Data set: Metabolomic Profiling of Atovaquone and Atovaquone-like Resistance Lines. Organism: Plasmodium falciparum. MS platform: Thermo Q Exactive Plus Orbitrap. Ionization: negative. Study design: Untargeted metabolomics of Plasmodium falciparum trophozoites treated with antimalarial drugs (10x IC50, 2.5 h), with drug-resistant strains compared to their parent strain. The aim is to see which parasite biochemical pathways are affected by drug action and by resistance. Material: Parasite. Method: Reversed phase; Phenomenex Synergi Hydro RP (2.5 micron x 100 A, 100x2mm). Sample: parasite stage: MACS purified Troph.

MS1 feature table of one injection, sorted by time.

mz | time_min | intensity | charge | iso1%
138.971 | 13.41 | 5.1e5 | - | -
273.002 | 13.41 | 1.4e5 | - | -
751.042 | 13.43 | 2.1e5 | 1 | 24
333.111 | 13.43 | 2.0e5 | 1 | 18
432.055 | 13.43 | 1.4e5 | - | -
370.055 | 13.43 | 1.3e5 | - | -
161.009 | 13.43 | 1.2e5 | - | -
248.023 | 13.44 | 3.7e5 | 1 | 13
377.013 | 13.44 | 1.8e5 | - | -
905.045 | 13.44 | 1.0e5 | 1 | 35
274.981 | 13.45 | 7.3e5 | 1 | 5
524.982 | 13.46 | 3.6e5 | 1 | 11
284.911 | 13.46 | 3.4e5 | 1 | 13
628.057 | 13.46 | 2.5e5 | 1 | 18
210.982 | 13.46 | 2.5e5 | - | -
297.918 | 13.46 | 2.2e5 | - | -
282.953 | 13.46 | 2.0e5 | - | -
678.986 | 13.46 | 1.5e5 | - | -
792.068 | 13.46 | 1.1e5 | 1 | 32
182.997 | 13.46 | 1.1e5 | - | -
360.971 | 13.47 | 4.5e5 | 1 | 7
206.968 | 13.47 | 4.2e5 | - | -
212.978 | 13.47 | 3.2e5 | - | -
129.056 | 13.47 | 3.2e5 | - | -
168.981 | 13.47 | 1.3e5 | - | -
232.984 | 13.47 | 1.3e5 | - | -
211.981 | 13.47 | 1.0e5 | - | -
302.534 | 13.47 | 9.5e4 | - | -
437.168 | 13.48 | 6.7e5 | - | -
159.066 | 13.48 | 5.6e5 | 1 | 8
186.113 | 13.48 | 2.5e5 | 1 | 10
161.009 | 13.48 | 1.7e5 | - | -
177.040 | 13.49 | 1.8e5 | - | -
308.978 | 13.50 | 5.4e5 | 1 | 6
112.040 | 13.51 | 1.3e5 | - | -
438.171 | 13.51 | 1.3e5 | - | -
928.062 | 13.51 | 1.1e5 | 1 | 29
198.077 | 13.52 | 1.3e5 | - | -
380.016 | 13.52 | 1.3e5 | - | -
302.045 | 13.52 | 1.1e5 | - | -
214.036 | 13.53 | 2.3e5 | - | -
125.061 | 13.53 | 1.4e5 | - | -
367.019 | 13.53 | 1.4e5 | - | -
423.152 | 13.53 | 1.3e5 | - | -
619.996 | 13.53 | 1.2e5 | - | -
169.050 | 13.53 | 1.2e5 | - | -
764.051 | 13.54 | 3.4e5 | 1 | 25
241.012 | 13.54 | 1.6e5 | - | -
620.020 | 13.54 | 1.5e5 | 1 | 16
753.060 | 13.54 | 9.7e4 | 1 | 28
224.130 | 13.54 | 9.1e4 | - | -
175.025 | 13.56 | 2.4e5 | - | -
259.057 | 13.56 | 2.4e5 | 1 | 11
188.093 | 13.57 | 9.7e4 | - | -
250.973 | 13.58 | 3.8e5 | - | -
454.231 | 13.58 | 3.6e5 | 1 | 19
162.893 | 13.58 | 3.4e5 | - | -
204.904 | 13.58 | 1.8e5 | - | -
162.888 | 13.58 | 1.6e5 | - | -
390.116 | 13.58 | 1.3e5 | - | -
164.895 | 13.58 | 1.2e5 | - | -
201.904 | 13.58 | 1.2e5 | - | -
129.092 | 13.59 | 5.7e5 | 1 | 7
289.068 | 13.59 | 5.3e5 | 1 | 11
588.075 | 13.59 | 4.8e5 | 1 | 17
198.992 | 13.59 | 3.0e5 | - | -
160.893 | 13.59 | 2.4e5 | - | -
159.894 | 13.59 | 2.3e5 | - | -
176.909 | 13.59 | 1.9e5 | - | -
156.895 | 13.59 | 1.8e5 | - | -
161.890 | 13.59 | 1.5e5 | - | -
161.894 | 13.59 | 1.4e5 | - | -
197.043 | 13.59 | 1.3e5 | - | -
158.893 | 13.59 | 1.3e5 | - | -
158.890 | 13.59 | 1.2e5 | - | -
173.909 | 13.59 | 1.2e5 | - | -
202.903 | 13.59 | 1.2e5 | - | -
174.908 | 13.59 | 1.2e5 | - | -
198.905 | 13.59 | 9.6e4 | - | -
663.086 | 13.60 | 6.3e5 | 1 | 21
164.889 | 13.60 | 2.0e5 | - | -
170.911 | 13.60 | 1.0e5 | - | -
136.077 | 13.61 | 3.5e5 | 1 | 10
415.318 | 13.61 | 1.1e5 | - | -
424.977 | 13.62 | 1.4e5 | - | -
268.044 | 13.62 | 1.3e5 | - | -
702.073 | 13.62 | 1.2e5 | - | -
416.060 | 13.63 | 4.7e5 | 1 | 15
545.139 | 13.63 | 2.8e5 | 1 | 23
597.147 | 13.63 | 2.5e5 | 1 | 19
440.133 | 13.64 | 7.0e5 | 1 | 19
228.051 | 13.64 | 6.9e5 | 1 | 9
219.562 | 13.64 | 3.7e5 | 2 | 16
493.131 | 13.64 | 3.2e5 | 1 | 19
630.275 | 13.64 | 2.3e5 | 1 | 28
274.054 | 13.64 | 1.5e5 | - | -
205.072 | 13.64 | 1.1e5 | - | -
418.006 | 13.64 | 1.0e5 | - | -
247.059 | 13.64 | 9.2e4 | - | -
203.056 | 13.65 | 3.2e5 | 1 | 9
840.036 | 13.65 | 2.1e5 | 1 | 23
418.019 | 13.65 | 1.7e5 | - | -
566.123 | 13.65 | 1.6e5 | 1 | 24
266.958 | 13.66 | 6.4e5 | - | -
129.019 | 13.66 | 3.0e5 | - | -
539.984 | 13.66 | 2.3e5 | - | -
500.963 | 13.67 | 6.5e5 | 1 | 11
282.953 | 13.67 | 2.9e5 | - | -
538.100 | 13.67 | 1.6e5 | 1 | 18
210.992 | 13.67 | 1.1e5 | - | -
202.109 | 13.69 | 3.9e5 | - | -
120.994 | 13.69 | 1.8e5 | - | -
176.917 | 13.69 | 1.3e5 | - | -
178.963 | 13.70 | 5.7e5 | - | -
348.185 | 13.70 | 4.5e5 | 1 | 16
140.967 | 13.70 | 4.4e5 | - | -
381.072 | 13.70 | 4.4e5 | 1 | 11
436.956 | 13.70 | 3.9e5 | - | -
414.045 | 13.70 | 2.7e5 | - | -
314.877 | 13.70 | 2.6e5 | - | -
254.949 | 13.70 | 2.6e5 | - | -
292.895 | 13.70 | 2.3e5 | - | -
195.927 | 13.70 | 1.8e5 | - | -
142.963 | 13.70 | 1.7e5 | - | -
196.885 | 13.70 | 1.6e5 | - | -
218.905 | 13.70 | 1.1e5 | - | -
139.971 | 13.70 | 1.1e5 | - | -
332.190 | 13.71 | 1.1e5 | - | -
336.859 | 13.71 | 9.5e4 | - | -
259.839 | 13.72 | 1.0e5 | - | -
176.926 | 13.73 | 2.1e5 | - | -
165.019 | 13.73 | 1.7e5 | - | -
145.014 | 13.73 | 1.4e5 | - | -
256.970 | 13.73 | 9.9e4 | - | -
141.056 | 13.74 | 3.8e5 | 1 | 9
334.958 | 13.74 | 1.7e5 | - | -
194.967 | 13.74 | 1.5e5 | - | -
304.087 | 13.74 | 1.1e5 | - | -
153.056 | 13.74 | 9.5e4 | - | -
273.073 | 13.75 | 2.1e5 | 1 | 12
401.051 | 13.75 | 2.0e5 | 1 | 12
337.104 | 13.75 | 1.9e5 | 1 | 14
176.936 | 13.75 | 1.7e5 | - | -
284.223 | 13.75 | 1.1e5 | - | -
229.002 | 13.75 | 9.7e4 | - | -
558.065 | 13.76 | 3.5e5 | 1 | 18
200.986 | 13.76 | 1.3e5 | - | -
200.945 | 13.76 | 1.3e5 | - | -
411.083 | 13.76 | 1.1e5 | - | -
266.900 | 13.76 | 9.8e4 | - | -
208.062 | 13.77 | 3.8e5 | 1 | 10
174.113 | 13.78 | 1.8e5 | - | -
376.100 | 13.78 | 9.8e4 | - | -
156.067 | 13.79 | 3.3e5 | 1 | 8
402.046 | 13.79 | 2.4e5 | - | -
163.040 | 13.79 | 1.7e5 | - | -
415.067 | 13.79 | 1.1e5 | - | -
373.307 | 13.80 | 2.6e5 | 1 | 23
334.072 | 13.80 | 1.2e5 | - | -
276.199 | 13.81 | 2.8e5 | 1 | 13
296.184 | 13.82 | 3.7e5 | 1 | 14
199.098 | 13.82 | 2.0e5 | - | -
138.056 | 13.82 | 1.5e5 | - | -
215.093 | 13.82 | 1.3e5 | - | -
255.085 | 13.82 | 1.1e5 | - | -
326.061 | 13.82 | 9.5e4 | - | -
317.099 | 13.83 | 4.8e5 | 1 | 13
168.981 | 13.83 | 1.5e5 | - | -
237.074 | 13.85 | 2.0e5 | - | -
257.101 | 13.85 | 9.2e4 | - | -
290.197 | 13.86 | 1.6e5 | 1 | 19
211.098 | 13.86 | 1.3e5 | - | -
298.970 | 13.89 | 5.2e5 | 1 | 5
260.150 | 13.89 | 3.2e5 | - | -
374.956 | 13.89 | 3.1e5 | - | -
213.075 | 13.89 | 1.7e5 | - | -
287.089 | 13.89 | 1.4e5 | - | -
303.077 | 13.89 | 1.3e5 | - | -
228.094 | 13.89 | 1.2e5 | - | -
289.068 | 13.90 | 4.7e5 | 1 | 13
138.985 | 13.90 | 2.8e5 | - | -
554.984 | 13.91 | 2.2e5 | - | -
191.090 | 13.92 | 4.8e5 | - | -
274.057 | 13.92 | 2.4e5 | - | -
304.213 | 13.92 | 2.0e5 | 1 | 22
190.093 | 13.92 | 1.3e5 | - | -
115.076 | 13.92 | 1.1e5 | - | -
704.019 | 13.93 | 6.3e5 | 1 | 15
448.004 | 13.93 | 5.9e5 | 1 | 11
853.053 | 13.93 | 4.7e5 | 1 | 21
291.181 | 13.93 | 3.9e5 | 1 | 16
523.990 | 13.93 | 3.9e5 | 1 | 11
313.163 | 13.93 | 2.4e5 | 1 | 21
427.020 | 13.93 | 2.1e5 | - | -
508.025 | 13.93 | 1.8e5 | - | -
363.120 | 13.93 | 1.6e5 | - | -
726.001 | 13.93 | 1.2e5 | - | -
189.094 | 13.94 | 3.1e5 | - | -
196.976 | 13.96 | 4.1e5 | 1 | 7
200.129 | 13.96 | 2.2e5 | - | -
401.016 | 13.97 | 5.2e5 | 1 | 11
401.051 | 13.97 | 1.2e5 | - | -
248.023 | 13.98 | 2.6e5 | 1 | 13
273.109 | 13.99 | 1.7e5 | - | -
161.046 | 13.99 | 1.3e5 | - | -
285.073 | 13.99 | 1.1e5 | - | -
427.178 | 13.99 | 9.2e4 | 2 | 46
378.098 | 14.00 | 6.1e5 | 1 | 13
199.061 | 14.00 | 1.4e5 | - | -
416.358 | 14.00 | 1.2e5 | - | -
199.098 | 14.01 | 1.3e5 | - | -
855.365 | 14.01 | 9.8e4 | 1 | 46
664.118 | 14.02 | 2.0e5 | 1 | 25
355.261 | 14.03 | 6.7e5 | 1 | 20
144.045 | 14.03 | 1.4e5 | - | -
157.051 | 14.05 | 1.9e5 | - | -
444.070 | 14.05 | 1.8e5 | 1 | 13
415.355 | 14.06 | 4.9e5 | - | -
391.310 | 14.06 | 1.7e5 | - | -
316.249 | 14.06 | 1.2e5 | - | -
182.989 | 14.07 | 3.6e5 | - | -
377.136 | 14.07 | 2.3e5 | 1 | 25
205.072 | 14.08 | 2.2e5 | - | -
327.027 | 14.08 | 1.4e5 | - | -
327.038 | 14.08 | 1.3e5 | - | -
188.982 | 14.09 | 3.2e5 | - | -
272.223 | 14.09 | 1.7e5 | 1 | 16
233.103 | 14.09 | 1.5e5 | - | -
204.124 | 14.09 | 1.2e5 | - | -
158.082 | 14.12 | 6.2e5 | 1 | 7
272.114 | 14.12 | 5.7e5 | 1 | 12
228.124 | 14.13 | 4.7e5 | 1 | 14
127.001 | 14.13 | 4.0e5 | - | -
215.177 | 14.13 | 3.7e5 | - | -
251.051 | 14.13 | 2.3e5 | - | -
211.098 | 14.13 | 2.2e5 | 1 | 13
141.056 | 14.13 | 1.4e5 | - | -
200.093 | 14.13 | 1.1e5 | - | -
410.028 | 14.14 | 3.1e5 | 1 | 13
368.242 | 14.14 | 2.4e5 | - | -
185.043 | 14.14 | 2.0e5 | - | -
348.257 | 14.14 | 1.1e5 | - | -
268.119 | 14.15 | 6.0e5 | 1 | 14
299.006 | 14.15 | 3.2e5 | - | -
212.166 | 14.15 | 2.4e5 | - | -
197.080 | 14.15 | 1.2e5 | - | -
155.033 | 14.15 | 9.9e4 | - | -
392.264 | 14.15 | 9.8e4 | - | -
340.213 | 14.15 | 9.4e4 | - | -
223.020 | 14.16 | 5.3e5 | - | -
329.281 | 14.16 | 2.0e5 | 1 | 17
233.103 | 14.16 | 1.4e5 | - | -
322.216 | 14.16 | 1.2e5 | - | -
305.081 | 14.17 | 1.7e5 | - | -
240.124 | 14.18 | 1.0e5 | - | -
305.024 | 14.19 | 1.1e5 | - | -
224.056 | 14.20 | 2.7e5 | 1 | 11
129.056 | 14.21 | 7.3e5 | 1 | 7
170.119 | 14.21 | 4.7e5 | - | -
259.166 | 14.21 | 2.1e5 | 1 | 15
198.077 | 14.21 | 1.7e5 | - | -
237.074 | 14.22 | 3.2e5 | 1 | 11
160.935 | 14.22 | 1.4e5 | - | -
319.097 | 14.22 | 1.2e5 | - | -
211.059 | 14.22 | 9.9e4 | - | -
261.096 | 14.23 | 1.2e5 | - | -
341.039 | 14.25 | 7.3e5 | - | -
226.145 | 14.27 | 5.6e5 | 1 | 15
185.082 | 14.27 | 3.8e5 | 1 | 10
362.617 | 14.27 | 1.7e5 | 2 | 33
153.016 | 14.27 | 1.2e5 | - | -
726.242 | 14.27 | 1.0e5 | 1 | 33
232.155 | 14.28 | 4.1e5 | - | -
217.072 | 14.28 | 2.8e5 | 1 | 9
251.112 | 14.28 | 1.8e5 | - | -
224.129 | 14.31 | 1.5e5 | - | -
462.067 | 14.34 | 7.0e5 | 1 | 15
457.603 | 14.34 | 1.6e5 | 2 | 39
464.098 | 14.34 | 1.0e5 | - | -
187.061 | 14.35 | 2.2e5 | - | -
230.530 | 14.35 | 1.6e5 | - | -
286.166 | 14.35 | 1.2e5 | - | -
194.046 | 14.35 | 1.0e5 | - | -
224.056 | 14.36 | 6.4e5 | 1 | 10
327.027 | 14.36 | 2.7e5 | - | -
304.177 | 14.36 | 1.9e5 | - | -
188.093 | 14.36 | 1.5e5 | - | -
401.339 | 14.37 | 3.1e5 | 1 | 24
300.182 | 14.37 | 1.6e5 | 1 | 19
203.033 | 14.37 | 1.4e5 | - | -
443.229 | 14.38 | 5.7e5 | 1 | 23
136.077 | 14.38 | 4.4e5 | 1 | 11
419.171 | 14.38 | 4.0e5 | 1 | 21
512.323 | 14.38 | 3.3e5 | 1 | 26
138.020 | 14.38 | 3.0e5 | - | -
401.182 | 14.38 | 2.7e5 | 1 | 23
313.129 | 14.38 | 1.7e5 | - | -
323.131 | 14.38 | 1.5e5 | - | -
453.213 | 14.38 | 1.5e5 | 1 | 23
445.033 | 14.38 | 1.1e5 | - | -
469.208 | 14.38 | 1.0e5 | - | -
387.166 | 14.38 | 9.4e4 | - | -
163.061 | 14.39 | 4.0e5 | - | -
439.159 | 14.39 | 2.9e5 | 1 | 25
123.618 | 14.39 | 2.5e5 | - | -
391.209 | 14.39 | 2.1e5 | 1 | 18
395.111 | 14.39 | 1.9e5 | - | -
336.112 | 14.39 | 1.6e5 | - | -
584.381 | 14.39 | 1.4e5 | 1 | 35
603.262 | 14.39 | 1.1e5 | 1 | 32
280.132 | 14.41 | 1.0e5 | - | -
718.306 | 14.42 | 3.2e5 | 1 | 33
244.155 | 14.42 | 2.5e5 | 1 | 15
282.208 | 14.42 | 1.0e5 | - | -
164.035 | 14.43 | 1.2e5 | - | -
129.056 | 14.44 | 7.2e5 | 1 | 6
342.044 | 14.44 | 6.4e5 | 1 | 11
169.087 | 14.44 | 2.1e5 | - | -
302.161 | 14.44 | 1.9e5 | - | -
240.051 | 14.44 | 9.4e4 | - | -
368.244 | 14.46 | 1.2e5 | - | -
316.249 | 14.46 | 1.2e5 | - | -
369.590 | 14.47 | 3.1e5 | 2 | 32
264.131 | 14.47 | 2.5e5 | - | -
392.266 | 14.47 | 9.5e4 | - | -
204.109 | 14.48 | 3.6e5 | 1 | 10
169.062 | 14.48 | 1.3e5 | - | -
223.116 | 14.48 | 1.1e5 | - | -
219.124 | 14.48 | 9.5e4 | - | -
213.111 | 14.48 | 9.1e4 | - | -
404.266 | 14.49 | 4.2e5 | 1 | 19
131.071 | 14.49 | 3.8e5 | - | -
202.113 | 14.49 | 3.4e5 | - | -
247.116 | 14.49 | 3.2e5 | - | -
269.137 | 14.49 | 3.1e5 | 1 | 16
323.109 | 14.49 | 2.6e5 | - | -
740.188 | 14.49 | 1.7e5 | 1 | 24
217.125 | 14.49 | 1.2e5 | - | -
301.213 | 14.49 | 1.1e5 | - | -
317.092 | 14.50 | 4.2e5 | 1 | 16
318.229 | 14.50 | 3.5e5 | - | -
217.061 | 14.50 | 1.9e5 | - | -
257.080 | 14.50 | 1.3e5 | - | -
423.198 | 14.50 | 1.3e5 | - | -
185.099 | 14.50 | 1.0e5 | - | -
335.208 | 14.50 | 1.0e5 | - | -
343.099 | 14.50 | 9.7e4 | - | -
386.255 | 14.50 | 9.5e4 | - | -
265.127 | 14.51 | 4.9e5 | 1 | 12
326.202 | 14.51 | 4.1e5 | - | -
259.136 | 14.51 | 3.0e5 | 1 | 13
158.817 | 14.51 | 1.4e5 | - | -
249.112 | 14.52 | 3.5e5 | - | -
221.120 | 14.52 | 2.4e5 | - | -
255.091 | 14.52 | 1.6e5 | - | -
248.116 | 14.52 | 1.5e5 | - | -
246.120 | 14.52 | 1.5e5 | - | -
523.286 | 14.52 | 1.2e5 | 1 | 35
360.240 | 14.52 | 9.8e4 | - | -
159.123 | 14.53 | 5.7e5 | 1 | 9
242.109 | 14.53 | 4.9e5 | - | -
358.224 | 14.53 | 3.9e5 | 1 | 17
159.117 | 14.53 | 3.1e5 | - | -
317.197 | 14.53 | 2.1e5 | - | -
517.269 | 14.53 | 1.7e5 | 1 | 26
159.139 | 14.53 | 1.6e5 | - | -
417.181 | 14.53 | 1.5e5 | - | -
195.079 | 14.53 | 1.5e5 | - | -
238.978 | 14.53 | 1.3e5 | - | -
159.128 | 14.53 | 1.3e5 | - | -
465.230 | 14.54 | 2.7e5 | 1 | 20
183.103 | 14.54 | 2.5e5 | 1 | 14
339.179 | 14.54 | 2.0e5 | 1 | 20
159.075 | 14.54 | 1.0e5 | - | -
285.132 | 14.54 | 1.0e5 | - | -
398.061 | 14.55 | 1.5e5 | - | -
525.235 | 14.55 | 1.2e5 | 1 | 38
159.143 | 14.55 | 1.0e5 | - | -
359.161 | 14.56 | 5.2e5 | 1 | 21
345.051 | 14.56 | 2.6e5 | 1 | 13
336.112 | 14.56 | 1.8e5 | - | -
258.135 | 14.56 | 1.5e5 | - | -
455.229 | 14.57 | 6.2e5 | 1 | 27
360.130 | 14.57 | 5.2e5 | 1 | 17
163.061 | 14.57 | 4.6e5 | - | -
123.618 | 14.57 | 2.6e5 | - | -
239.090 | 14.57 | 2.2e5 | 1 | 13
603.262 | 14.57 | 2.0e5 | 1 | 39
337.164 | 14.57 | 1.5e5 | - | -
356.147 | 14.57 | 1.5e5 | - | -
237.074 | 14.57 | 1.4e5 | - | -
299.141 | 14.57 | 1.2e5 | - | -
453.213 | 14.58 | 4.4e5 | 1 | 27
159.083 | 14.58 | 3.0e5 | 1 | 9
439.159 | 14.58 | 2.8e5 | 1 | 23
159.123 | 14.58 | 2.6e5 | - | -
315.182 | 14.58 | 2.5e5 | 1 | 20
401.182 | 14.58 | 1.8e5 | 1 | 17
299.138 | 14.58 | 1.1e5 | - | -
595.276 | 14.58 | 1.0e5 | 1 | 30
